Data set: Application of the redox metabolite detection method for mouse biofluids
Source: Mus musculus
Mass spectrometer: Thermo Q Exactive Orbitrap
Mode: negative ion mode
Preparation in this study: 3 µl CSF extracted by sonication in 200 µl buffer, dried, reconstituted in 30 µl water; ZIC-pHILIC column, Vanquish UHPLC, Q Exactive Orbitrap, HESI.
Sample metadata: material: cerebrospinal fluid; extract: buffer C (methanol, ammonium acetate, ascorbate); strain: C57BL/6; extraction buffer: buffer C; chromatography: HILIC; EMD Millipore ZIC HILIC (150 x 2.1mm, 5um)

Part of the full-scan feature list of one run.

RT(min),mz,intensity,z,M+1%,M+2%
8.84,119.035,6.8e5,-,-,-
8.84,115.076,3.8e5,-,-,-
8.84,121.030,3.7e5,-,-,-
8.84,76.970,2.7e5,-,-,-
8.87,71.014,5.6e5,-,-,-
8.87,349.059,5.1e5,1,18,-
8.87,363.074,3.0e5,-,-,-
8.89,394.965,3.7e5,-,-,-
8.89,367.052,4.9e6,1,14,3
8.89,385.063,8.6e5,-,-,-
8.89,189.004,6.2e5,-,-,-
8.89,192.023,5.8e5,1,17,-
8.89,372.032,3.8e5,-,-,-
8.89,218.031,3.4e5,-,-,-
8.92,94.981,2.8e6,-,-,-
8.92,375.038,2.2e6,1,13,-
8.92,365.037,4.9e5,1,19,-
8.92,174.962,4.7e5,-,-,-
8.94,87.009,3.5e6,-,-,-
8.94,220.179,3.0e5,-,-,-
8.99,175.032,7.7e6,-,-,-
8.99,175.015,5.2e6,-,-,-
8.99,175.009,1.6e6,-,-,-
8.99,71.014,1.5e6,-,-,-
8.99,393.049,6.3e5,-,-,-
9.02,359.043,2.0e7,1,13,4
9.02,358.047,4.8e6,-,-,-
9.02,174.017,4.8e6,-,-,-
9.02,174.998,1.0e6,-,-,-
9.02,253.002,9.7e5,-,-,-
9.02,549.058,3.5e5,-,-,-
9.02,437.021,3.1e5,1,9,-
9.04,175.033,7.9e6,-,-,-
9.04,87.009,6.4e6,-,-,-
9.04,373.039,6.4e6,-,-,-
9.04,571.055,7.4e5,-,-,-
9.04,350.050,3.5e5,-,-,-
9.04,487.201,2.6e5,-,-,-
9.07,175.017,1.2e7,-,-,-
9.07,393.014,7.5e5,1,18,-
9.07,234.992,4.2e5,1,2,-
9.07,501.217,3.0e5,-,-,-
9.07,265.148,2.6e5,-,-,-
9.09,116.007,2.3e6,-,-,-
9.09,101.024,1.2e6,-,-,-
9.09,374.043,1.2e6,-,-,-
9.09,389.014,3.9e5,-,-,-
9.11,99.009,9.5e5,-,-,-
9.11,86.001,6.2e5,-,-,-
9.11,73.029,3.5e5,-,-,-
9.11,300.040,2.7e5,-,-,-
9.14,175.025,1.5e9,1,7,1
9.14,115.004,4.9e7,-,-,-
9.14,351.057,3.0e7,1,14,3
9.14,113.024,3.2e6,-,-,-
9.14,85.030,1.0e6,-,-,-
9.14,83.014,5.4e5,-,-,-
9.14,157.014,4.6e5,-,-,-
9.14,88.012,4.0e5,-,-,-
9.14,535.075,3.2e5,1,8,-
9.16,124.007,8.5e5,-,-,-
9.16,375.003,8.0e5,-,-,-
9.19,175.003,1.4e6,-,-,-
9.19,175.048,1.3e6,-,-,-
9.19,174.998,1.2e6,-,-,-
9.19,112.988,7.0e5,-,-,-
9.19,117.008,4.8e5,-,-,-
9.19,565.037,4.6e5,-,-,-
9.19,131.035,4.2e5,-,-,-
9.21,175.033,9.1e6,-,-,-
9.21,127.004,2.3e6,-,-,-
9.21,111.009,1.2e6,-,-,-
9.21,197.007,5.6e5,-,-,-
9.24,175.017,9.4e6,-,-,-
9.24,175.018,8.3e6,-,-,-
9.26,394.965,4.6e5,-,-,-
9.26,197.987,3.8e5,-,-,-
9.29,175.034,6.8e6,-,-,-
9.31,145.062,6.7e6,1,5,-
9.31,127.051,5.6e5,-,-,-
9.31,128.035,4.8e5,-,-,-
9.31,220.179,3.5e5,-,-,-
9.34,76.970,3.4e5,-,-,-
9.36,175.043,8.3e5,-,-,-
9.36,115.076,3.7e5,-,-,-
9.39,175.035,2.7e6,-,-,-
9.39,375.038,2.1e6,1,18,3
9.39,368.056,8.5e5,1,20,1
9.39,201.021,4.4e5,-,-,-
9.39,112.988,3.5e5,-,-,-
9.39,121.030,3.2e5,-,-,-
9.39,123.902,2.9e5,-,-,-
9.39,130.015,2.8e5,-,-,-
9.41,278.999,4.5e5,-,-,-
9.48,119.035,5.8e5,-,-,-
9.51,394.966,3.6e5,-,-,-
9.51,389.034,2.7e5,-,-,-
9.58,94.981,2.8e6,-,-,-
9.58,91.022,8.7e5,-,-,-
9.58,135.030,5.9e5,-,-,-
9.58,99.009,4.0e5,-,-,-
9.58,175.019,3.5e5,-,-,-
9.71,152.060,3.0e5,-,-,-
9.74,135.030,5.5e5,-,-,-
9.74,99.009,4.2e5,-,-,-
9.74,75.009,2.7e5,-,-,-
9.79,145.014,1.5e6,-,-,-
9.79,87.009,1.1e6,-,-,-
9.79,119.035,4.3e5,-,-,-
9.81,135.030,5.5e5,-,-,-
9.84,111.009,9.7e5,-,-,-
9.89,71.014,2.7e5,-,-,-
9.91,91.022,8.5e5,-,-,-
9.91,89.024,7.9e5,-,-,-
9.91,115.076,3.6e5,-,-,-
9.94,130.023,5.4e5,-,-,-
9.94,359.043,3.8e5,-,-,-
9.94,394.965,3.8e5,1,14,-
9.94,351.057,3.7e5,-,-,-
9.99,87.009,5.2e6,-,-,-
9.99,94.981,3.0e6,-,-,-
9.99,111.009,2.3e6,-,-,-
9.99,145.014,1.5e6,-,-,-
9.99,127.999,3.3e5,-,-,-
10.02,218.031,5.7e5,-,-,-
10.06,385.063,2.4e6,1,14,-
10.06,375.038,2.0e6,1,14,4
10.06,135.971,1.2e6,-,-,-
10.06,135.030,1.1e6,-,-,-
10.06,393.049,9.8e5,1,16,2
10.06,130.023,9.8e5,-,-,-
10.06,381.049,5.9e5,1,14,-
10.06,363.038,5.2e5,-,-,-
10.06,374.042,4.0e5,-,-,-
10.06,392.052,2.7e5,-,-,-
10.10,409.043,9.0e6,1,13,-
10.10,391.033,5.7e6,1,14,-
10.10,427.054,3.6e6,1,14,5
10.10,408.047,2.4e6,-,-,-
10.10,89.024,1.0e6,-,-,-
10.10,426.058,9.9e5,-,-,-
10.10,117.019,7.4e5,1,5,-
10.10,343.029,4.7e5,1,16,-
10.10,441.050,3.8e5,-,-,-
10.10,443.014,3.4e5,-,-,-
10.10,361.039,2.9e5,-,-,-
10.12,405.029,4.9e5,-,-,-
10.13,147.030,2.6e7,1,6,1
10.13,87.009,7.5e6,1,4,-
10.13,401.058,3.6e6,1,14,4
10.13,111.009,3.5e6,-,-,-
10.13,383.047,3.1e6,-,-,-
10.13,99.009,2.5e6,1,4,-
10.13,419.068,2.0e6,1,15,-
10.13,83.014,6.6e5,1,6,-
10.17,175.025,6.7e7,1,7,1
10.17,191.020,3.5e7,1,7,2
10.17,209.030,9.0e6,1,7,2
10.17,367.052,7.6e6,1,13,3
10.17,385.063,3.8e6,1,14,3
10.17,165.040,2.9e6,-,-,-
10.17,375.038,2.6e6,1,15,-
10.17,115.004,2.2e6,-,-,-
10.17,85.029,1.6e6,-,-,-
10.17,393.049,1.3e6,1,11,-
10.17,130.023,1.1e6,1,15,-
10.17,75.009,6.8e5,-,-,-
10.17,374.042,6.6e5,-,-,-
10.17,394.965,4.5e5,1,14,-
10.17,152.981,4.1e5,-,-,-
10.17,392.052,3.7e5,-,-,-
10.17,335.043,3.3e5,-,-,-
10.20,390.037,1.4e6,-,-,-
10.20,91.022,1.0e6,-,-,-
10.20,423.040,7.2e5,-,-,-
10.20,71.014,6.2e5,-,-,-
10.20,425.003,5.5e5,-,-,-
10.20,384.051,4.4e5,-,-,-
10.20,502.980,4.1e5,-,-,-
10.20,411.048,3.6e5,1,16,-
10.20,130.999,3.5e5,-,-,-
10.20,121.029,3.4e5,-,-,-
10.24,129.019,1.9e7,-,-,-
10.24,101.024,2.3e6,1,5,-
10.24,145.014,1.8e6,-,-,-
10.28,163.025,2.3e6,1,5,-
10.28,207.015,1.8e6,1,7,-
10.28,407.028,1.1e6,1,16,-
10.28,75.009,1.1e6,-,-,-
10.28,425.038,8.2e5,1,14,-
10.28,406.032,3.7e5,-,-,-
10.28,281.028,3.5e5,-,-,-
10.28,424.042,3.3e5,-,-,-
10.31,105.019,7.6e5,-,-,-
10.44,394.965,2.1e6,1,15,9
10.46,364.991,2.6e5,1,18,-
10.50,175.025,2.8e7,1,7,1
10.50,367.052,3.3e6,1,13,4
10.50,153.997,2.9e5,-,-,-
10.52,359.043,4.7e5,1,12,-
10.52,351.057,4.3e5,1,11,-
10.64,173.009,1.1e6,1,7,-
10.64,133.014,8.5e5,1,4,-
10.64,101.024,7.6e5,-,-,-
10.64,105.019,7.1e5,-,-,-
10.64,365.037,4.9e5,1,15,-
10.64,96.970,4.5e5,-,-,-
10.66,394.965,8.1e5,1,16,9
10.75,96.970,5.4e5,-,-,-
10.77,391.033,1.1e6,1,13,-
10.77,407.028,7.0e5,1,13,3
10.77,393.012,3.2e5,1,12,-
10.77,390.037,2.9e5,-,-,-
10.79,75.009,4.2e5,-,-,-
10.79,88.988,3.3e5,-,-,-
10.82,91.022,1.0e6,-,-,-
10.82,143.108,7.0e5,-,-,-
10.82,135.024,4.6e5,-,-,-
10.86,179.056,8.6e5,1,6,-
10.86,88.988,3.8e5,-,-,-
10.86,135.034,3.6e5,-,-,-
10.88,423.023,3.8e7,1,14,3
10.88,422.027,9.3e6,-,-,-
10.88,391.033,1.0e6,1,13,-
10.88,459.001,7.5e5,1,16,-
10.88,351.038,4.4e5,-,-,-
10.90,135.030,7.4e7,1,4,1
10.90,207.015,1.6e7,1,7,2
10.90,437.019,2.1e6,1,15,4
10.90,228.996,8.0e5,-,-,-
10.90,157.012,4.9e5,-,-,-
10.90,456.993,4.7e5,1,22,-
10.90,415.037,4.0e5,1,17,-
10.90,452.982,3.2e5,1,15,-
10.93,135.025,5.0e5,-,-,-
10.97,89.024,6.9e5,1,5,-
10.97,101.024,4.5e5,-,-,-
10.97,117.019,4.0e5,-,-,-
11.06,391.033,8.3e5,1,16,-
11.08,115.076,3.8e5,-,-,-
11.19,391.033,1.1e6,1,12,3
11.19,390.037,2.7e5,-,-,-
11.22,135.971,7.5e5,-,-,-
11.22,118.998,3.7e5,-,-,-
11.22,121.029,3.2e5,-,-,-
11.22,117.019,2.7e5,-,-,-
11.37,101.024,3.1e5,-,-,-
11.44,135.971,1.1e6,-,-,-
11.44,111.009,4.0e5,-,-,-
11.48,129.019,1.0e6,-,-,-
11.48,367.052,5.9e5,1,15,4
11.48,351.057,3.9e5,1,15,-
11.48,145.014,3.8e5,1,5,-
11.55,88.988,1.4e6,-,-,-
11.63,88.988,3.3e6,1,3,-
11.63,210.972,3.4e5,-,-,-
11.70,175.025,1.0e8,1,7,1
11.70,135.030,6.1e6,1,5,1
11.70,115.004,3.2e6,-,-,-
11.70,391.033,2.3e6,-,-,-
11.70,135.971,2.1e6,-,-,-
11.70,165.041,1.8e6,1,5,-
11.70,359.043,1.4e6,1,15,-
11.70,375.038,1.3e6,-,-,-
11.70,351.057,1.0e6,1,13,-
11.70,273.006,9.9e5,1,8,-
11.70,265.020,9.6e5,1,11,2
11.70,145.014,9.4e5,1,6,-
11.70,207.015,9.2e5,-,-,-
11.70,367.052,7.9e5,1,11,-
11.70,209.030,7.1e5,1,7,-
11.70,394.965,7.0e5,1,16,8
11.70,393.049,6.4e5,-,-,-
11.70,373.039,4.1e5,-,-,-
11.70,335.043,3.8e5,-,-,-
11.70,363.038,3.8e5,-,-,-
11.70,374.042,3.6e5,-,-,-
11.70,358.047,3.1e5,-,-,-
11.70,278.999,2.7e5,-,-,-
11.70,113.024,2.7e5,-,-,-
11.70,272.010,2.6e5,-,-,-
11.70,128.035,2.6e5,-,-,-
11.74,288.950,6.0e5,-,-,-
11.74,115.076,3.4e5,-,-,-
11.81,129.019,1.1e6,-,-,-
11.85,138.971,2.6e6,1,3,4
11.85,391.033,1.4e6,-,-,-
11.85,135.971,1.4e6,-,-,-
11.85,375.038,6.3e5,1,15,-
11.85,359.043,5.9e5,1,13,-
11.85,207.015,5.0e5,-,-,-
11.85,351.057,4.5e5,1,14,-
11.85,390.037,3.7e5,-,-,-
11.88,96.960,1.4e6,-,-,-
11.88,118.942,4.1e5,-,-,-
11.88,313.004,4.1e5,1,8,4
11.88,216.910,3.0e5,-,-,-
11.94,391.033,6.9e5,-,-,-
11.94,375.038,3.4e5,-,-,-
11.95,191.020,3.1e6,1,6,1
11.95,129.019,1.1e6,-,-,-
11.95,367.052,3.6e5,-,-,-
11.99,351.057,4.9e5,-,-,-
11.99,145.014,4.4e5,1,6,-
12.03,91.022,9.3e5,-,-,-
12.06,135.030,9.6e5,-,-,-
12.06,351.057,4.6e5,1,15,-
12.06,359.043,4.0e5,-,-,-
12.14,129.019,7.9e5,-,-,-
12.17,89.024,4.1e5,1,5,-
12.28,129.019,1.3e6,-,-,-
12.28,351.058,4.4e5,-,-,-
12.32,111.009,4.4e5,-,-,-
12.36,173.009,1.0e6,1,6,-
12.36,359.043,2.8e5,-,-,-
12.47,94.981,2.2e6,-,-,-
12.49,351.057,4.3e5,1,14,3
12.49,359.043,4.0e5,1,12,-
12.54,394.965,5.7e5,1,16,8
12.65,135.030,9.7e5,-,-,-
12.65,116.983,8.8e5,-,-,-
12.65,351.057,7.0e5,-,-,-
12.65,359.043,4.5e5,1,14,-
12.65,145.014,3.9e5,-,-,-
12.65,89.024,3.9e5,-,-,-
12.72,359.043,3.0e5,-,-,-
12.79,175.025,3.6e7,1,7,1
12.79,115.004,1.0e6,-,-,-
12.79,135.971,9.9e5,-,-,-
12.83,94.981,2.1e6,-,-,-
12.83,91.022,9.7e5,-,-,-
12.83,359.043,4.7e5,-,-,-
12.98,189.004,5.9e5,1,6,-
13.20,351.058,3.1e5,-,-,-
13.23,135.971,8.0e5,-,-,-
13.27,351.058,3.0e5,-,-,-
13.31,91.022,8.5e5,-,-,-
13.34,121.030,3.0e5,-,-,-
13.49,94.981,1.8e6,-,-,-
13.60,135.971,7.4e5,-,-,-
13.63,121.030,2.9e5,-,-,-
13.89,89.024,4.1e5,-,-,-
14.00,172.958,6.9e5,-,-,-
14.05,115.004,2.9e5,-,-,-
14.12,94.981,2.0e6,-,-,-
14.15,129.019,3.4e5,-,-,-
14.17,145.098,4.1e5,-,-,-
14.23,115.077,3.5e5,-,-,-
14.28,91.022,1.3e6,-,-,-
14.33,157.124,8.5e5,-,-,-
14.33,143.108,8.1e5,-,-,-
14.33,115.077,3.7e5,-,-,-
14.38,175.025,1.2e7,1,7,-
14.38,135.971,7.3e5,1,3,-
14.38,135.030,3.3e5,-,-,-
14.43,94.981,1.8e6,-,-,-
14.48,89.025,3.5e5,-,-,-
14.58,121.030,3.1e5,-,-,-
14.60,135.030,3.1e5,-,-,-
14.70,175.025,2.0e7,1,7,1
14.70,115.004,6.1e5,-,-,-
14.70,135.030,4.4e5,-,-,-
14.70,351.057,3.9e5,-,-,-
14.73,183.113,2.6e5,-,-,-
14.75,173.105,3.7e5,1,7,-
14.80,94.981,1.9e6,-,-,-
14.80,129.019,2.9e5,-,-,-
14.83,351.057,3.4e5,-,-,-
14.90,115.076,3.1e5,-,-,-
15.00,94.981,1.8e6,-,-,-
15.18,91.022,1.1e6,-,-,-
15.18,89.024,3.3e5,-,-,-
15.18,115.076,3.2e5,-,-,-
15.28,115.076,3.3e5,-,-,-
15.28,135.030,2.7e5,-,-,-
15.31,121.030,2.7e5,-,-,-
15.46,89.025,3.0e5,-,-,-
15.48,94.981,1.8e6,-,-,-
15.48,115.077,2.9e5,-,-,-
15.53,91.022,9.7e5,-,-,-
15.53,121.030,3.0e5,-,-,-
15.56,135.971,6.1e5,-,-,-
15.58,129.019,2.8e5,-,-,-
15.63,135.971,5.8e5,-,-,-
15.63,135.030,2.9e5,-,-,-
15.76,135.971,5.0e5,-,-,-
15.83,91.022,1.1e6,-,-,-
15.83,143.108,6.6e5,-,-,-
15.93,91.022,1.0e6,-,-,-
16.04,115.077,3.1e5,-,-,-
16.04,121.030,2.7e5,-,-,-
16.06,135.971,5.6e5,1,3,-
16.14,115.077,2.9e5,-,-,-
16.34,135.971,5.5e5,-,-,-
16.39,89.024,2.8e5,-,-,-
16.44,115.077,3.0e5,-,-,-
16.44,135.030,2.8e5,-,-,-
16.64,89.024,3.1e5,-,-,-
16.84,394.965,4.5e5,1,16,8
16.94,89.024,3.2e5,1,4,-
